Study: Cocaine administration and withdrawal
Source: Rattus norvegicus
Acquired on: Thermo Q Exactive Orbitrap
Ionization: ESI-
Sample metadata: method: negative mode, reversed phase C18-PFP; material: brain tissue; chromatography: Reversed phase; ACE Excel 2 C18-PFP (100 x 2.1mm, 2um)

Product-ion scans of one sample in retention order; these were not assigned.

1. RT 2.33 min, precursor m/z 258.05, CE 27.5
m/z,relative abundance
199.00,1.000
240.13,0.408
145.08,0.207
74.00,0.150
170.05,0.129
214.12,0.111
238.94,0.086
178.02,0.077
211.99,0.055
126.08,0.044

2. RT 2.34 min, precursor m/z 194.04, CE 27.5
m/z,relative abundance
122.89,1.000
194.00,0.620
135.11,0.192
124.08,0.087

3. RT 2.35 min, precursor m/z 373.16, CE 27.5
m/z,relative abundance
148.96,1.000
222.99,0.611
356.04,0.318
354.97,0.183
285.27,0.044
311.15,0.041

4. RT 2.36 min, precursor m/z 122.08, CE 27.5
m/z,relative abundance
121.95,1.000
77.91,0.116

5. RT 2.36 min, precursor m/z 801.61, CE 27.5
m/z,relative abundance
792.44,1.000
783.68,0.865
793.07,0.519
784.40,0.227
541.22,0.119
443.29,0.100
663.15,0.051

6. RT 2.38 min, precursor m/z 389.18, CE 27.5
m/z,relative abundance
309.07,1.000
307.09,0.876
233.10,0.288
263.03,0.210
310.22,0.199
277.18,0.176
308.09,0.163
289.13,0.127
265.15,0.109
345.15,0.060
245.09,0.054
234.19,0.052

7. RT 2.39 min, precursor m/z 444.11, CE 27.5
m/z,relative abundance
400.19,1.000
427.03,0.616
383.14,0.284
192.09,0.207
206.97,0.097
190.00,0.040

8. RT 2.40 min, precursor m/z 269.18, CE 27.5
m/z,relative abundance
251.11,1.000
130.97,0.474
224.97,0.347
194.10,0.124
255.08,0.099
207.03,0.082
252.07,0.073
181.06,0.053
241.19,0.051

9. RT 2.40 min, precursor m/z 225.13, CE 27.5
m/z,relative abundance
83.03,1.000
207.17,0.554
143.07,0.274
192.04,0.266
209.05,0.186
80.97,0.143
208.24,0.100
181.03,0.086
124.99,0.068

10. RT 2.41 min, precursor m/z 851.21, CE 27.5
m/z,relative abundance
820.21,1.000
833.15,0.756
842.03,0.377
741.18,0.235
821.03,0.219
828.96,0.199
834.04,0.163
829.73,0.119
750.03,0.092
811.71,0.086
499.19,0.075
426.17,0.051
719.13,0.046

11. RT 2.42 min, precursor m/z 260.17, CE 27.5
m/z,relative abundance
131.01,1.000
132.06,0.055

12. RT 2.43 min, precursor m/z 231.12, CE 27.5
m/z,relative abundance
155.93,1.000
73.97,0.662
157.04,0.117
188.08,0.114
187.10,0.050

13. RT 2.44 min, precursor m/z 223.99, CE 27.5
m/z,relative abundance
191.96,1.000

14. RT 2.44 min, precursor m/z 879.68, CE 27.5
m/z,relative abundance
861.73,1.000
849.12,0.929
848.44,0.690
857.67,0.321
862.63,0.251
870.43,0.236
839.68,0.182
852.75,0.131
858.67,0.096
554.47,0.073
853.73,0.059
847.03,0.055
806.54,0.053
830.69,0.051
856.35,0.051
749.47,0.050
827.50,0.046
826.88,0.045
855.52,0.042
869.67,0.041

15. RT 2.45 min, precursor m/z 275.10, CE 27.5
m/z,relative abundance
126.96,1.000
231.07,0.188
230.08,0.116
147.04,0.106
108.97,0.085
128.06,0.050

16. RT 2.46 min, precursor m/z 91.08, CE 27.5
m/z,relative abundance
90.95,1.000
71.00,0.063
58.95,0.050
88.98,0.048

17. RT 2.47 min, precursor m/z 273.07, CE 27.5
m/z,relative abundance
229.07,1.000

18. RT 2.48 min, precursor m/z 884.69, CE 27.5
m/z,relative abundance
773.54,1.000
764.63,0.315
774.49,0.094
865.61,0.089
866.76,0.055
765.44,0.044

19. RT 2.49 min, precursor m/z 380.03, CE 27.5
m/z,relative abundance
363.05,1.000

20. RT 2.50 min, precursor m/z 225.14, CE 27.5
m/z,relative abundance
82.94,1.000
207.10,0.589
143.04,0.254
209.10,0.237
81.00,0.157
192.00,0.130
124.91,0.057
208.15,0.055

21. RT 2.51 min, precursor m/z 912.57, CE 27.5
m/z,relative abundance
801.58,1.000
802.40,0.145
792.65,0.121

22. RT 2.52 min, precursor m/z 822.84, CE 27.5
m/z,relative abundance
791.77,1.000
804.68,0.815
813.53,0.648
800.66,0.340
805.50,0.175
792.59,0.155
795.59,0.122
782.68,0.118
801.62,0.045

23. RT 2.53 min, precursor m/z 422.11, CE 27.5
m/z,relative abundance
405.03,1.000
377.97,0.330
334.20,0.060
406.03,0.059

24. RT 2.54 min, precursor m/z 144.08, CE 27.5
m/z,relative abundance
143.94,1.000
125.02,0.010
99.11,0.006

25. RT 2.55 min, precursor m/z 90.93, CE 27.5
m/z,relative abundance
90.96,1.000
70.89,0.078
59.02,0.056
89.01,0.035

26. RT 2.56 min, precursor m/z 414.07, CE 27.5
m/z,relative abundance
397.10,1.000
341.04,0.448
353.21,0.274
396.23,0.202
190.00,0.137
370.15,0.109
398.17,0.054
251.02,0.049
379.09,0.049
355.13,0.046
352.26,0.042

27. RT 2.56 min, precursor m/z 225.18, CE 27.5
m/z,relative abundance
82.94,1.000
207.03,0.494
209.13,0.189
143.06,0.170
80.90,0.156
124.89,0.123
208.13,0.065
192.08,0.054

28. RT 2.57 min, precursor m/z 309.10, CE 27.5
m/z,relative abundance
265.05,1.000
266.13,0.057

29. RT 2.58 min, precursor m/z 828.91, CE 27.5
m/z,relative abundance
414.12,1.000
353.20,0.068
397.22,0.060

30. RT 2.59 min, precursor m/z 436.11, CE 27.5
m/z,relative abundance
419.07,1.000
420.21,0.211
360.08,0.101
377.02,0.088
341.10,0.054
